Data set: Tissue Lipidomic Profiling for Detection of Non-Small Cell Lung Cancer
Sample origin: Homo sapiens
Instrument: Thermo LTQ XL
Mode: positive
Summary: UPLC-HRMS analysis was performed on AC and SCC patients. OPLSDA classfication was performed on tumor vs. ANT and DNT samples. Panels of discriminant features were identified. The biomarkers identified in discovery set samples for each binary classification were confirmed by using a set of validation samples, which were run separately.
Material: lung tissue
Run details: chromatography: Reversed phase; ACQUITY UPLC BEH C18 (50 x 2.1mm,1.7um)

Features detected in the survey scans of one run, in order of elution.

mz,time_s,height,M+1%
739.5335,342,1.0e6,-
778.5719,342,9.7e5,-
520.4924,342,8.0e5,-
452.3211,344,4.1e6,-
123.0553,344,1.8e6,-
132.7554,344,1.2e6,-
144.9819,344,8.7e5,-
772.5251,345,6.4e6,-
586.5039,345,3.4e6,-
692.5783,345,2.4e6,-
366.1392,345,1.2e6,-
547.4663,345,1.1e6,-
715.5450,345,1.0e6,-
828.6101,345,9.5e5,-
122.1257,345,9.3e5,-
831.6934,345,8.9e5,-
407.3326,345,8.3e5,-
787.5320,346,5.0e6,-
854.5665,346,2.4e6,46
848.6152,346,1.7e6,-
878.6179,346,1.5e6,-
130.1589,346,1.3e6,-
559.4757,346,1.3e6,-
819.6090,346,1.2e6,-
263.2367,346,9.4e5,-
803.5991,346,9.4e5,-
422.3027,346,9.1e5,-
138.1024,346,7.9e5,-
275.2578,346,7.8e5,-
313.2733,347,8.6e6,23
137.0457,347,4.7e6,-
742.5731,347,4.1e6,42
114.0915,347,1.3e6,-
730.5932,347,1.3e6,-
336.3258,347,1.2e6,-
717.5605,347,1.2e6,-
162.0759,347,9.3e5,-
139.0864,347,9.2e5,-
116.0708,348,5.9e6,-
406.3289,348,3.1e6,-
